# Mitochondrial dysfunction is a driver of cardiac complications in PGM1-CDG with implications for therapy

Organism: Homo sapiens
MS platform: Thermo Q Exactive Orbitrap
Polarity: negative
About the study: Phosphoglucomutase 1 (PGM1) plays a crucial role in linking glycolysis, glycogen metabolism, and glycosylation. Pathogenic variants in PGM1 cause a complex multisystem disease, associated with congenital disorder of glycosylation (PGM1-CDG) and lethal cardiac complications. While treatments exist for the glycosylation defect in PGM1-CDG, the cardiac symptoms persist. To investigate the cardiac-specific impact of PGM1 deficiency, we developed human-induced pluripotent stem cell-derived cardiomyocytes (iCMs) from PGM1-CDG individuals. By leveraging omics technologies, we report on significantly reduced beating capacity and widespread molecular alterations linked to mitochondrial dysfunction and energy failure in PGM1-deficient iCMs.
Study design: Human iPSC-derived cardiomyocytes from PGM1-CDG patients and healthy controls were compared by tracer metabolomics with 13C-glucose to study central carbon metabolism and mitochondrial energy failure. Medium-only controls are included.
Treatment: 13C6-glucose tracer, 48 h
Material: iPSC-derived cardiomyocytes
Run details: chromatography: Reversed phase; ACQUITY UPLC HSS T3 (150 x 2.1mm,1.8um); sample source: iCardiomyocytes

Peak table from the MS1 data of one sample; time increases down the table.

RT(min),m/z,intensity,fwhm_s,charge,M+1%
24.56,210.157,1.1e6,9,-,-
24.56,497.323,5.1e5,28,-,-
24.57,437.222,6.1e5,3,-,-
24.58,539.334,7.6e5,37,-,-
24.58,481.328,5.6e5,11,-,-
24.59,210.160,5.6e5,12,-,-
24.62,251.176,1.6e6,16,1,19
24.63,525.355,2.0e6,29,1,35
24.63,213.132,4.5e5,92,-,-
24.64,574.387,9.9e5,12,1,44
24.64,338.269,6.1e5,16,-,-
24.65,213.169,5.4e5,21,-,-
24.66,142.124,5.6e6,13,1,8
24.66,244.155,2.0e6,16,1,14
24.67,347.233,1.2e6,11,1,26
24.68,191.108,7.0e5,14,-,-
24.69,212.165,4.0e6,25,-,-
24.69,471.308,7.8e5,14,-,-
24.70,509.360,4.6e6,13,1,33
24.70,312.127,2.0e6,11,1,18
24.71,342.227,1.0e7,15,1,22
24.72,197.118,6.8e5,40,-,-
24.73,227.129,1.5e7,12,1,12
24.73,310.165,1.6e6,18,1,19
24.73,240.124,1.2e6,25,-,-
24.74,183.139,1.3e6,13,-,-
24.74,370.186,5.4e5,17,-,-
24.75,266.139,8.7e5,42,-,-
24.75,454.281,6.6e5,11,-,-
24.76,185.138,6.3e5,13,-,-
24.76,285.181,5.1e5,20,-,-
24.77,166.124,7.9e5,13,-,-
24.77,330.191,6.0e5,35,-,-
24.77,456.296,5.6e5,16,-,-
24.78,511.339,2.6e6,18,-,-
24.78,140.145,5.4e5,10,-,-
24.78,229.144,1.1e7,13,1,14
24.78,184.134,5.6e6,13,-,-
24.78,340.285,4.9e5,18,-,-
24.79,344.207,3.3e6,21,1,18
24.79,510.392,1.9e6,12,-,-
24.79,237.161,5.1e5,16,-,-
24.79,284.242,4.8e5,15,-,-
24.80,319.215,7.3e5,13,-,-
24.80,340.139,4.5e5,12,-,-
24.81,343.259,1.1e7,15,1,20
24.81,238.145,1.7e6,46,-,-
24.81,113.097,5.1e5,132,-,-
24.82,283.239,2.4e6,15,-,-
24.82,226.140,9.2e5,6,-,-
24.82,512.343,8.3e5,18,-,-
24.83,210.146,1.0e6,9,-,-
24.83,199.134,9.5e5,18,-,-
24.83,324.145,5.4e5,11,-,-
24.84,511.395,5.9e5,12,-,-
24.85,242.176,5.5e6,14,-,-
24.85,238.108,8.6e5,13,-,-
24.85,225.161,4.9e5,18,-,-
24.88,352.157,4.6e5,45,-,-
24.89,243.171,2.3e6,13,1,13
24.89,313.184,7.1e5,19,-,-
24.89,138.092,6.3e5,13,-,-
24.90,289.165,8.1e5,33,-,-
24.90,483.308,4.9e5,21,-,-
24.91,523.339,1.2e6,55,1,38
24.92,312.181,3.7e6,22,-,-
24.92,296.150,1.0e6,15,-,-
24.92,142.087,8.0e5,62,-,-
24.93,159.103,6.1e6,273,-,-
24.93,356.207,2.7e6,21,1,20
24.93,209.118,7.5e5,32,-,-
24.93,243.179,7.3e5,14,-,-
24.94,236.096,8.4e5,10,-,-
24.94,99.009,4.7e5,10,-,-
24.95,222.150,1.4e6,20,-,-
24.95,213.149,1.0e6,16,-,-
24.95,98.939,5.0e5,91,-,-
24.96,210.157,4.6e5,19,-,-
24.99,256.119,6.1e5,20,-,-
25.00,298.165,1.1e6,33,1,26
25.00,228.160,1.4e7,25,1,13
25.00,227.176,2.6e6,30,-,-
25.01,268.155,4.8e6,13,1,16
25.01,272.186,2.3e6,72,-,-
25.01,210.155,9.9e5,25,-,-
25.05,574.387,7.5e5,10,1,30
25.07,256.155,1.2e7,13,1,13
25.07,507.344,1.6e6,39,1,35
25.08,116.929,1.1e7,13,-,-
25.08,132.923,4.9e6,54,-,-
25.08,116.921,4.6e6,58,-,-
25.08,354.191,2.3e6,10,1,22
25.08,347.233,1.5e6,14,-,-
25.09,223.095,4.4e6,14,1,10
25.09,225.150,1.1e6,14,-,-
25.09,407.255,6.3e5,15,-,-
25.09,305.098,4.7e5,13,-,-
25.09,354.264,4.6e5,11,-,-
25.10,369.275,5.1e5,21,-,-
25.11,255.179,9.8e5,16,-,-
